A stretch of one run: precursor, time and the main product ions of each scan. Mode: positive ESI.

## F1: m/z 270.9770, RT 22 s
weak (≤ 10 %) at m/z 212.999, 197.128, 212.111, 154.109, 115.086.
medium (10–40 %) at m/z 234.981, 169.133.
strong (> 40 %) at m/z 135.003, 80.948.

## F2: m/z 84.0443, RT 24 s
medium (10–40 %) at m/z 84.081.
strong (> 40 %) at m/z 84.044.

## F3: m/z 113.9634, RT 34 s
medium (10–40 %) at m/z 113.963, 91.057, 108.958.
strong (> 40 %) at m/z 86.060, 90.947.

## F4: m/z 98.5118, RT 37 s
weak (≤ 10 %) at m/z 77.999, 96.009.
medium (10–40 %) at m/z 81.033, 90.948.
strong (> 40 %) at m/z 87.004.

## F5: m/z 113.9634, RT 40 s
medium (10–40 %) at m/z 113.963, 91.057, 108.958.
strong (> 40 %) at m/z 86.060, 90.947.

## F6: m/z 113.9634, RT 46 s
medium (10–40 %) at m/z 113.963, 91.057, 108.958, 86.060.
strong (> 40 %) at m/z 90.948.

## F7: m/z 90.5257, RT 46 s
strong (> 40 %) at m/z 79.018, 88.023.

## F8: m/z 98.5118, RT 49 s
weak (≤ 10 %) at m/z 77.999, 96.009.
medium (10–40 %) at m/z 90.947.
strong (> 40 %) at m/z 87.004.

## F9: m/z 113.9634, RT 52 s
weak (≤ 10 %) at m/z 86.060.
medium (10–40 %) at m/z 113.963, 91.057, 108.958.
strong (> 40 %) at m/z 90.947.

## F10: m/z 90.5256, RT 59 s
strong (> 40 %) at m/z 79.018, 88.023.

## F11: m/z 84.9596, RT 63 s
weak (≤ 10 %) at m/z 85.028, 85.076, 85.065, 85.048, 85.084.
medium (10–40 %) at m/z 85.040.
strong (> 40 %) at m/z 84.960.

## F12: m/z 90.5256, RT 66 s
strong (> 40 %) at m/z 79.018, 88.023.

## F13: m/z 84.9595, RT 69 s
weak (≤ 10 %) at m/z 85.028, 85.076, 85.065, 85.047.
medium (10–40 %) at m/z 85.040.
strong (> 40 %) at m/z 84.960.

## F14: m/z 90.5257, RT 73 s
strong (> 40 %) at m/z 79.018, 88.023.

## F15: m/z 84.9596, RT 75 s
weak (≤ 10 %) at m/z 85.028, 85.076, 85.048, 85.065, 85.084.
medium (10–40 %) at m/z 85.039.
strong (> 40 %) at m/z 84.960.

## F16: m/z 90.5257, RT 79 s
weak (≤ 10 %) at m/z 88.004.
strong (> 40 %) at m/z 79.018, 88.023.

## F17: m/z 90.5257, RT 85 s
strong (> 40 %) at m/z 79.018, 88.023.

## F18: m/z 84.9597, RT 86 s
weak (≤ 10 %) at m/z 85.076, 85.065, 85.048, 85.084.
medium (10–40 %) at m/z 85.040, 85.028.
strong (> 40 %) at m/z 84.960.

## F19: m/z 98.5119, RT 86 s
weak (≤ 10 %) at m/z 77.999, 96.009.
medium (10–40 %) at m/z 90.948.
strong (> 40 %) at m/z 87.004.

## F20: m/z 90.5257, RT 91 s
medium (10–40 %) at m/z 88.023.
strong (> 40 %) at m/z 79.018.

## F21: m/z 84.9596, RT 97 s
weak (≤ 10 %) at m/z 85.076, 85.028, 85.048, 85.084, 85.065.
medium (10–40 %) at m/z 85.040.
strong (> 40 %) at m/z 84.960.

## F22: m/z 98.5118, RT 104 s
weak (≤ 10 %) at m/z 77.999, 96.009.
medium (10–40 %) at m/z 90.947.
strong (> 40 %) at m/z 87.004.

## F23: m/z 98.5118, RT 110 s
weak (≤ 10 %) at m/z 77.999.
medium (10–40 %) at m/z 90.948, 96.009.
strong (> 40 %) at m/z 87.004.

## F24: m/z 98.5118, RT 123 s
weak (≤ 10 %) at m/z 96.009.
medium (10–40 %) at m/z 90.948, 77.999.
strong (> 40 %) at m/z 87.004.

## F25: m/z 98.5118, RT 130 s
weak (≤ 10 %) at m/z 77.999, 96.009.
medium (10–40 %) at m/z 90.948.
strong (> 40 %) at m/z 87.004.

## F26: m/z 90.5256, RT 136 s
medium (10–40 %) at m/z 88.023.
strong (> 40 %) at m/z 79.018.

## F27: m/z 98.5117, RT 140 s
medium (10–40 %) at m/z 90.948, 77.999, 96.009.
strong (> 40 %) at m/z 87.004.

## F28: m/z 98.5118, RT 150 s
weak (≤ 10 %) at m/z 77.999.
medium (10–40 %) at m/z 90.948, 96.009.
strong (> 40 %) at m/z 87.004.

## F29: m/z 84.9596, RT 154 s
weak (≤ 10 %) at m/z 85.028, 85.076, 85.065, 85.084.
medium (10–40 %) at m/z 85.040.
strong (> 40 %) at m/z 84.960.

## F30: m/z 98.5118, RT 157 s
medium (10–40 %) at m/z 90.947, 96.009, 77.999.
strong (> 40 %) at m/z 87.004.

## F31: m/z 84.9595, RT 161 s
weak (≤ 10 %) at m/z 85.076, 85.028, 85.064.
medium (10–40 %) at m/z 85.040.
strong (> 40 %) at m/z 84.960.

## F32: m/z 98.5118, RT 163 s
weak (≤ 10 %) at m/z 96.009.
medium (10–40 %) at m/z 90.948, 77.999.
strong (> 40 %) at m/z 87.004.

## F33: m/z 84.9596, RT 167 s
weak (≤ 10 %) at m/z 78.892.
strong (> 40 %) at m/z 84.960.

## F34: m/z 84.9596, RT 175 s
weak (≤ 10 %) at m/z 85.028, 85.084, 85.065.
medium (10–40 %) at m/z 85.040, 85.076.
strong (> 40 %) at m/z 84.960.

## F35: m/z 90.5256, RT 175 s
medium (10–40 %) at m/z 88.023.
strong (> 40 %) at m/z 79.018.

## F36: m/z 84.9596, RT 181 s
weak (≤ 10 %) at m/z 85.076, 85.028, 85.084, 85.065.
medium (10–40 %) at m/z 85.040.
strong (> 40 %) at m/z 84.960.

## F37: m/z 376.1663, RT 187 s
weak (≤ 10 %) at m/z 197.036.
strong (> 40 %) at m/z 376.167, 91.054, 284.104.

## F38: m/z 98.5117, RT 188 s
weak (≤ 10 %) at m/z 77.999.
medium (10–40 %) at m/z 90.948, 96.009.
strong (> 40 %) at m/z 87.004.

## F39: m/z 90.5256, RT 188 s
strong (> 40 %) at m/z 79.018, 88.023.

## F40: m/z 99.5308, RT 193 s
medium (10–40 %) at m/z 82.029.
strong (> 40 %) at m/z 82.065, 88.004, 83.013, 79.018, 83.085, 83.049, 81.070.

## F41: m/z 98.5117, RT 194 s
weak (≤ 10 %) at m/z 96.009, 77.999.
medium (10–40 %) at m/z 90.948.
strong (> 40 %) at m/z 87.004.

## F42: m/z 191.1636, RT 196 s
medium (10–40 %) at m/z 149.952, 167.963.
strong (> 40 %) at m/z 105.963.

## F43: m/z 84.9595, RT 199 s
weak (≤ 10 %) at m/z 85.076, 85.028, 85.065.
medium (10–40 %) at m/z 85.040.
strong (> 40 %) at m/z 84.960.

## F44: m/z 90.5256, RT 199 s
medium (10–40 %) at m/z 88.023.
strong (> 40 %) at m/z 79.018.

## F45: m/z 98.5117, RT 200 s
weak (≤ 10 %) at m/z 77.999.
medium (10–40 %) at m/z 90.948, 96.009.
strong (> 40 %) at m/z 87.004.

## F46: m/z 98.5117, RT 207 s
weak (≤ 10 %) at m/z 77.999, 96.009.
medium (10–40 %) at m/z 90.947.
strong (> 40 %) at m/z 87.004.

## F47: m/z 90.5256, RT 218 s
weak (≤ 10 %) at m/z 87.969.
medium (10–40 %) at m/z 88.023.
strong (> 40 %) at m/z 79.018.

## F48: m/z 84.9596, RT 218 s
weak (≤ 10 %) at m/z 85.076, 85.028, 85.065, 85.047, 84.929.
medium (10–40 %) at m/z 85.040.
strong (> 40 %) at m/z 84.960.

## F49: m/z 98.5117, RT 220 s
weak (≤ 10 %) at m/z 77.999.
medium (10–40 %) at m/z 90.947, 96.009.
strong (> 40 %) at m/z 87.004.

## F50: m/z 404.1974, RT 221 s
strong (> 40 %) at m/z 404.198, 91.054, 312.135.

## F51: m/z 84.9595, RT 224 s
weak (≤ 10 %) at m/z 85.028, 85.047, 85.065, 85.084.
medium (10–40 %) at m/z 85.040, 85.076.
strong (> 40 %) at m/z 84.960.

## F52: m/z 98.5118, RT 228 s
weak (≤ 10 %) at m/z 77.999, 96.009, 81.070, 81.045.
medium (10–40 %) at m/z 90.947.
strong (> 40 %) at m/z 87.004.

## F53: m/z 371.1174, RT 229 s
weak (≤ 10 %) at m/z 154.077, 190.983, 191.987.
medium (10–40 %) at m/z 279.055, 92.057, 278.051.
strong (> 40 %) at m/z 371.118, 91.054.

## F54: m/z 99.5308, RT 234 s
medium (10–40 %) at m/z 83.086, 83.013, 81.045, 88.004.
strong (> 40 %) at m/z 82.029, 82.065, 81.070.

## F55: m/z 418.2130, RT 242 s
strong (> 40 %) at m/z 418.213, 91.054, 326.151.

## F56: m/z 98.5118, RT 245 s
weak (≤ 10 %) at m/z 96.009, 77.999.
medium (10–40 %) at m/z 81.045, 90.948.
strong (> 40 %) at m/z 87.004.

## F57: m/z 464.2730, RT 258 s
weak (≤ 10 %) at m/z 116.107, 298.138, 354.200, 92.057, 371.201, 356.215, 446.261.
medium (10–40 %) at m/z 91.054, 372.210.
strong (> 40 %) at m/z 464.272.

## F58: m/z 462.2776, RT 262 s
weak (≤ 10 %) at m/z 116.107, 296.140, 352.203, 298.155, 135.104.
medium (10–40 %) at m/z 91.054, 370.214.
strong (> 40 %) at m/z 462.274.

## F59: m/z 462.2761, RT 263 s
weak (≤ 10 %) at m/z 116.107, 296.140, 135.104, 352.203, 134.096.
medium (10–40 %) at m/z 91.054, 370.207.
strong (> 40 %) at m/z 462.271.

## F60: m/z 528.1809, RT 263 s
weak (≤ 10 %) at m/z 418.110, 420.125, 382.132, 116.107, 134.096, 135.104, 92.026, 125.015, 400.142.
medium (10–40 %) at m/z 436.119.
strong (> 40 %) at m/z 528.181, 91.054.

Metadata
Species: Homo sapiens
MS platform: Q Exactive
Method: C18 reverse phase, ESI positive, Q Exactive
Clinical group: no disease reported
Extract: methanol-water (1:1)
Material: tooth powder
Data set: phase2 1000 teeth
Repository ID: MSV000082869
